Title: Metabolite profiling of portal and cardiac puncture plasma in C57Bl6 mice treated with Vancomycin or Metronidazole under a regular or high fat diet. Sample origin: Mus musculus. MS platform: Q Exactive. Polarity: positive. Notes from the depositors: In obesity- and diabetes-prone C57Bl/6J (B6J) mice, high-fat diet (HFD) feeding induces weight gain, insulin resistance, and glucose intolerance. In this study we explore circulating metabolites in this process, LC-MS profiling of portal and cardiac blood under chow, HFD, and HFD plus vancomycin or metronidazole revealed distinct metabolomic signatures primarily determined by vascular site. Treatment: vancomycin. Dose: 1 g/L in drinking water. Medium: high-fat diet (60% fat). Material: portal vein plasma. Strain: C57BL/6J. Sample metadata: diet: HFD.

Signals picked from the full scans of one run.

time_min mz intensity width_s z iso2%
8.11 389.970 5.6e5 7 1 -
8.11 496.301 4.2e5 9 - -
8.11 766.036 3.7e5 3 - -
8.11 147.021 2.4e5 4 - -
8.12 235.091 3.9e5 5 1 -
8.12 231.096 3.0e5 3 - -
8.12 75.099 4.5e5 6 - -
8.12 713.992 2.3e5 5 - -
8.12 405.944 1.9e5 8 - -
8.12 76.075 1.0e6 1 - -
8.12 443.984 2.0e5 7 - -
8.13 131.089 1.6e6 2 - -
8.13 345.136 2.3e5 4 - -
8.13 239.147 2.3e5 22 - -
8.13 160.060 2.0e5 3 - -
8.13 76.039 1.9e6 2 - -
8.13 116.070 8.5e5 1 - -
8.13 323.999 6.5e5 7 1 -
8.13 365.993 3.9e5 7 1 -
8.13 86.500 2.3e5 5 - -
8.13 349.014 2.2e5 6 - -
8.13 348.745 1.8e5 2 - -
8.14 383.962 1.1e6 7 1 9
8.14 712.987 5.8e5 6 - -
8.14 496.803 2.6e5 5 2 -
8.14 76.075 2.7e6 1 - -
8.14 692.010 9.1e5 5 1 -
8.14 391.065 6.0e5 6 1 -
8.14 387.033 2.1e5 6 - -
8.15 300.022 2.2e5 6 - -
8.15 706.037 2.0e5 4 1 -
8.16 691.005 2.3e6 6 - -
8.16 708.032 1.3e6 6 1 10
8.16 689.010 3.1e5 5 - -
8.16 100.075 2.0e5 19 - -
8.16 84.044 1.8e6 1 - -
8.16 348.011 1.4e6 8 - -
8.16 363.033 6.3e5 7 - -
8.16 381.983 2.2e5 3 - -
8.17 345.989 6.5e5 6 - -
8.17 245.112 2.5e5 5 - -
8.17 70.065 6.9e5 1 - -
8.17 509.309 2.3e5 4 - -
8.17 164.091 1.8e5 3 - -
8.18 101.070 1.9e6 2 1 -
8.19 514.058 1.3e6 4 - -
8.19 127.049 4.9e5 3 - -
8.19 245.087 2.3e5 3 - -
8.19 391.281 2.1e5 21 - -
8.20 148.073 2.0e6 5 - -
8.20 171.075 1.2e6 5 1 -
8.20 102.054 3.3e5 6 - -
8.20 488.164 2.8e5 3 - -
8.20 530.032 2.8e5 2 - -
8.20 170.061 4.7e5 4 - -
8.20 118.064 2.6e5 16 - -
8.20 347.062 2.0e5 2 - -
8.20 474.286 1.8e5 1 - -
8.21 638.143 1.5e6 3 1 -
8.21 244.586 9.7e5 3 - -
8.21 242.021 5.5e5 4 - -
8.21 302.158 3.1e5 3 - -
8.21 219.096 1.8e6 4 - -
8.21 151.047 7.6e5 4 - -
8.21 152.031 6.5e5 4 - -
8.21 490.081 6.4e5 4 - -
8.21 660.125 4.0e5 3 1 -
8.21 494.081 3.8e5 4 - -
8.21 141.000 3.2e5 22 - -
8.21 515.061 2.3e5 4 - -
8.21 293.144 1.9e5 3 - -
8.21 185.031 6.2e5 6 - -
8.21 629.118 1.8e5 2 - -
8.22 290.158 1.9e6 3 1 -
8.22 607.138 7.4e5 3 - -
8.22 191.039 7.4e5 5 - -
8.22 159.921 1.8e5 3 - -
8.23 203.138 1.1e6 3 - -
8.23 159.076 6.7e5 9 - -
8.23 576.132 2.9e5 3 - -
8.23 459.075 2.6e5 3 - -
8.24 231.132 5.5e5 3 - -
8.24 483.052 5.4e5 4 - -
8.24 290.133 2.5e5 2 - -
8.24 161.091 2.1e5 4 - -
8.25 149.081 5.3e5 2 - -
8.25 157.096 2.7e5 4 - -
8.25 162.075 2.7e5 6 - -
8.25 131.081 3.4e5 4 - -
8.25 138.052 2.1e5 4 - -
8.25 248.168 1.9e5 4 - -
8.25 137.070 1.9e6 1 - -
8.25 160.034 4.5e5 3 - -
8.25 240.100 2.9e5 4 - -
8.26 124.086 2.3e5 9 - -
8.27 247.165 1.1e6 10 - -
8.27 518.314 6.6e5 5 2 -
8.27 126.054 2.5e5 23 - -
8.27 172.058 2.3e5 3 - -
8.27 512.332 2.1e5 3 - -
8.28 173.091 5.1e5 4 - -
8.28 207.164 3.0e5 3 2 -
8.29 102.127 2.4e6 9 - -
8.29 222.015 2.7e5 4 - -
8.29 276.179 1.9e5 4 - -
8.29 182.984 2.1e6 36 - -
8.29 217.128 8.8e5 3 1 -
8.29 220.018 6.9e5 5 - -
8.29 360.135 2.4e5 3 - -
8.29 141.958 1.1e6 23 - -
8.29 187.107 3.4e5 3 - -
8.29 191.102 3.0e5 4 - -
8.29 249.106 2.1e5 3 - -
8.30 138.074 1.4e6 3 1 -
8.30 117.102 6.5e5 4 1 -
8.30 144.981 3.0e5 36 - -
8.30 90.976 2.1e5 11 - -
8.33 243.182 4.4e5 3 - -
8.33 207.206 4.1e5 3 - -
8.33 148.113 2.4e5 6 - -
8.34 159.968 3.4e5 21 - -
8.37 102.127 2.4e6 4 - -
8.37 123.080 2.9e5 20 - -
8.37 365.114 2.3e6 4 1 3
8.37 385.289 8.5e5 5 - -
8.37 199.156 3.3e5 4 2 -
8.39 102.127 2.4e6 2 - -
8.39 540.327 9.8e5 6 2 -
8.39 179.151 3.0e5 3 - -
8.39 357.294 1.2e6 3 1 -
8.39 163.132 7.5e5 118 - -
8.40 276.142 6.6e5 3 1 -
8.40 386.293 2.0e5 5 - -
8.40 133.073 8.6e5 1 - -
8.40 288.142 1.9e5 4 1 -
8.41 136.047 1.9e6 1 - -
8.42 541.330 1.8e5 6 - -
8.42 188.977 2.4e5 10 - -
8.43 125.986 3.1e5 7 - -
8.44 163.122 4.3e5 4 - -
8.44 235.091 2.0e5 3 - -
8.44 234.000 3.8e5 4 - -
8.44 172.030 2.7e5 4 - -
8.44 142.990 2.0e5 10 - -
8.45 678.331 6.5e5 2 1 -
8.45 143.958 5.5e5 10 - -
8.45 232.000 2.6e5 4 - -
8.45 90.054 2.5e6 4 1 -
8.45 186.980 1.5e6 10 1 -
8.45 152.021 2.5e5 3 - -
8.45 518.315 2.4e5 6 - -
8.45 432.169 2.4e5 2 - -
8.45 275.026 2.2e5 2 - -
8.45 155.055 2.1e5 4 - -
8.45 307.108 2.1e5 3 - -
8.45 581.201 2.0e5 3 - -
8.45 87.078 1.9e5 2 - -
8.45 438.177 1.9e5 3 - -
8.46 547.264 9.9e5 3 1 -
8.46 139.987 6.2e5 10 - -
8.46 205.081 5.0e5 4 - -
8.46 525.282 4.2e5 2 - -
8.46 141.983 3.0e5 9 - -
8.46 496.337 2.6e5 7 - -
8.46 231.096 2.5e5 4 - -
8.46 301.100 2.2e5 3 - -
8.46 72.055 2.0e5 1 - -
8.46 114.066 6.9e5 6 - -
8.46 140.995 6.8e5 10 - -
8.46 264.141 4.2e5 4 - -
8.46 477.076 3.3e5 3 - -
8.46 349.015 3.0e5 11 - -
8.46 132.531 1.9e5 3 - -
8.46 524.368 1.8e5 6 - -
8.47 180.571 2.2e5 4 - -
8.47 145.954 3.7e5 9 - -
8.47 111.020 3.4e5 9 - -
8.47 131.117 1.8e5 5 - -
8.47 185.988 2.4e5 10 - -
8.48 226.011 5.7e5 11 - -
8.48 228.006 3.4e5 10 - -
8.48 750.417 2.7e5 6 - -
8.48 161.969 2.5e5 11 - -
8.48 375.713 1.5e6 7 2 -
8.49 131.533 2.7e5 9 - -
8.50 190.118 2.4e5 4 - -
8.50 257.201 1.5e6 4 - -
8.50 491.204 3.2e5 3 1 -
8.51 189.122 9.9e5 4 1 -
8.51 583.400 2.4e5 3 1 -
8.51 360.135 1.4e6 5 1 6
8.51 257.703 3.7e5 4 2 -
8.51 177.099 2.3e5 3 - -
8.51 521.102 1.8e5 3 - -
8.52 292.705 4.4e5 4 - -
8.52 428.332 2.9e5 3 - -
8.52 113.070 2.4e5 4 - -
8.52 403.300 2.2e5 6 1 -
8.52 102.127 2.4e6 14 - -
8.52 329.152 5.6e5 2 1 -
8.52 173.078 2.7e5 16 - -
8.52 220.066 2.7e5 4 - -
8.53 373.178 2.3e5 2 - -
8.53 211.104 1.9e5 3 - -
8.53 214.058 1.7e6 2 1 8
8.53 326.750 2.0e5 4 2 -
8.54 292.203 1.7e6 4 1 -
8.54 562.339 1.2e6 7 2 -
8.55 146.080 6.0e5 4 1 -
8.55 387.305 3.7e5 4 1 -
8.55 301.209 3.2e5 6 2 -
8.58 144.555 1.9e5 1 - -
8.60 327.111 1.0e6 4 1 3
8.60 343.085 9.0e5 4 1 10
8.60 609.252 5.4e5 3 1 9
8.60 288.103 4.8e5 4 1 7
8.60 144.556 2.7e5 2 - -
8.60 173.091 2.0e5 4 - -
8.61 154.067 3.6e5 4 - -
8.61 194.095 2.6e5 4 2 -
8.61 272.206 2.3e5 4 - -
8.62 198.087 5.9e5 3 - -
8.63 357.006 4.2e5 5 1 66
8.63 221.168 1.4e6 4 2 -
8.63 216.062 1.1e6 4 1 -
8.63 262.127 4.3e5 3 1 -
8.63 255.089 3.4e5 3 - -
8.64 355.009 7.5e5 5 1 -
8.64 125.986 3.6e5 19 - -
8.64 110.008 2.8e5 1 - -
8.65 245.159 2.5e5 4 - -
8.66 293.211 2.3e5 3 2 -
8.66 116.070 4.8e5 14 - -
8.67 256.211 1.3e6 3 1 -
8.67 584.353 1.2e6 10 2 -
8.67 284.206 7.6e5 5 - -
8.67 75.099 5.6e5 27 - -
8.67 167.012 3.9e5 16 - -
8.67 505.358 1.9e5 4 1 -
8.67 94.045 2.8e5 1 - -
8.68 253.182 5.1e5 5 2 -
8.68 261.143 2.5e5 4 - -
8.68 284.708 2.1e5 5 2 -
8.69 104.106 1.0e6 7 - -
8.69 100.112 2.1e5 22 - -
8.69 169.045 2.2e6 6 1 15
8.69 82.537 2.7e5 5 - -
8.70 192.061 1.8e6 5 1 16
8.70 265.014 8.8e5 4 1 33
8.70 276.117 1.6e6 4 1 -
8.70 129.019 4.9e5 5 - -
8.70 241.998 4.3e5 4 1 31
8.70 146.029 3.0e5 5 - -
8.70 114.558 2.7e5 6 - -
8.71 152.035 2.8e6 5 1 6
8.71 204.110 1.0e6 4 - -
8.71 94.045 8.4e5 4 - -
8.71 170.045 2.6e5 4 - -
8.71 100.111 2.2e5 3 - -
8.71 123.040 2.1e5 4 - -
8.71 85.028 3.6e5 2 - -
8.71 95.043 1.9e5 3 - -
8.71 223.987 1.8e5 5 - -
8.72 205.120 7.1e5 2 - -
8.72 115.122 1.9e5 26 - -
8.72 110.008 2.6e6 2 1 1
8.72 308.071 1.9e5 3 - -
8.73 85.028 5.0e5 2 - -
8.74 226.103 5.2e5 4 - -
8.74 132.101 3.5e5 136 - -
8.74 118.086 3.3e5 13 - -
8.74 354.009 2.7e5 5 - -
8.75 145.049 4.1e5 4 - -
8.75 146.980 2.3e5 22 - -
8.75 100.111 2.3e5 2 - -
8.75 330.146 2.0e5 5 - -
8.76 129.065 5.0e5 3 - -
8.76 181.987 2.1e5 14 - -
8.77 372.992 1.9e5 4 - -
8.77 248.148 1.4e6 4 1 -
8.77 148.132 2.8e5 4 - -
8.77 306.152 1.9e5 3 - -
8.78 166.052 2.0e6 3 1 5
8.78 196.153 2.1e5 25 - -
8.78 102.127 2.4e6 2 - -
8.78 262.163 1.9e6 4 1 -
8.78 370.997 4.1e5 5 1 -
8.78 272.206 3.5e5 4 1 -
8.78 161.091 2.7e5 3 - -
8.79 606.366 1.3e6 8 2 -
8.79 353.007 3.1e5 4 - -
8.80 159.076 1.3e6 4 1 -
8.80 188.034 2.8e5 4 - -
8.81 171.148 6.5e5 1 - -
8.81 131.081 2.8e5 4 - -
8.82 102.127 2.3e6 4 - -
8.82 104.106 6.5e5 1 - -
8.83 147.120 1.7e6 4 - -
8.83 132.138 1.8e5 4 1 -
8.85 221.168 2.8e5 3 - -
8.86 132.076 1.2e6 7 1 -
8.86 428.279 2.7e5 4 1 -
8.86 358.151 2.3e5 2 1 -
8.87 255.036 8.7e5 2 - -
8.87 455.136 1.9e5 2 - -
8.88 239.062 1.9e6 3 1 -
8.88 145.169 3.4e5 72 - -
8.88 262.138 2.4e5 3 - -
8.88 219.085 1.8e5 5 - -
8.88 171.076 2.4e5 4 - -
8.88 213.122 1.9e5 3 - -
8.89 189.086 1.4e6 4 - -
8.89 142.026 5.6e5 9 - -
8.89 100.112 3.0e5 7 - -
8.89 126.054 3.0e5 9 - -
8.89 584.854 2.6e5 4 - -
8.90 248.147 1.6e6 4 - -
8.90 273.037 2.2e5 3 - -
8.90 163.109 2.3e6 4 - -
8.90 102.127 2.2e6 5 - -
8.90 628.879 1.0e6 6 - -
8.90 323.215 8.3e5 3 - -
8.90 296.053 4.6e5 3 - -
8.91 239.147 2.4e5 173 - -
8.91 184.093 1.9e6 3 1 -
8.91 103.131 2.0e5 3 - -
8.92 200.067 2.7e5 3 - -
8.92 159.918 2.0e5 3 - -
8.92 141.065 9.8e5 6 1 -
8.93 84.959 1.9e6 3 - -
8.93 628.377 1.3e6 9 1 -
8.94 171.148 6.6e5 31 - -
8.94 170.957 2.2e5 8 - -
8.94 232.927 1.8e5 4 - -
8.94 102.033 6.4e5 5 - -
8.94 129.978 2.8e5 9 - -
8.94 300.200 1.9e5 6 - -
8.94 152.946 5.9e5 11 - -
8.94 214.916 2.2e5 4 - -
8.95 143.996 2.6e6 11 1 -
8.95 84.959 2.0e6 6 - -
8.95 111.039 7.6e5 6 - -
8.95 90.525 2.2e5 3 - -
8.95 162.007 1.8e5 5 - -
8.95 193.973 5.9e5 8 - -
8.95 255.942 3.2e5 6 - -
8.95 99.531 2.8e5 4 - -
8.96 185.022 1.6e6 8 - -
8.96 273.953 2.9e5 6 - -
8.96 296.968 2.5e5 5 - -
8.96 217.103 2.0e5 10 - -
8.96 243.181 7.7e5 4 2 -
8.97 171.005 2.3e5 9 - -
8.98 176.164 4.5e5 4 1 -
8.98 208.038 1.2e6 8 - -
8.99 102.127 2.3e6 2 - -
9.00 341.289 5.2e5 4 1 -
9.00 606.366 3.4e5 9 2 -
9.00 173.078 3.1e5 10 - -
9.01 102.127 2.2e6 1 - -
9.01 315.248 1.8e5 3 1 -
9.02 102.033 6.1e5 3 - -
9.04 102.127 2.6e6 2 - -
9.04 122.546 8.6e5 1 - -
9.05 650.390 1.0e6 9 2 -
9.05 127.122 6.5e5 5 1 -
9.06 118.080 1.8e6 3 - -
9.06 118.079 8.0e5 4 - -
9.08 330.146 1.9e5 3 - -
9.08 236.167 5.4e5 3 - -
9.09 273.119 4.6e5 3 - -
9.10 120.090 2.4e6 5 - -
9.10 156.041 1.5e6 7 - -
9.11 143.154 4.9e5 38 - -
9.12 294.211 6.1e5 3 - -
9.12 118.094 4.3e5 4 - -
9.12 119.092 2.7e5 4 - -
9.12 103.130 2.1e5 98 - -
9.12 628.377 4.7e5 10 1 -
9.12 135.101 2.8e5 32 - -
9.13 173.091 6.8e5 4 - -
9.13 276.201 2.4e6 4 1 -
9.14 673.405 2.8e5 5 - -
9.16 102.127 2.3e6 5 - -
9.16 100.075 2.3e5 166 - -
9.16 159.123 2.7e6 5 1 -
9.16 672.404 9.1e5 7 2 -
9.16 141.113 5.4e5 5 1 -
9.20 173.078 2.9e5 26 - -
9.20 278.217 2.5e5 4 1 -
9.20 157.169 2.3e6 4 1 -
9.20 229.117 2.6e5 6 1 -
9.20 243.181 2.2e5 4 2 -
9.24 102.127 2.2e6 7 - -
9.24 241.030 7.3e5 5 1 8
9.24 139.122 3.3e5 39 - -
9.27 110.581 2.9e5 2 - -
9.28 140.604 2.6e5 4 - -
9.28 695.419 2.0e5 9 - -
9.29 140.607 1.3e6 4 - -
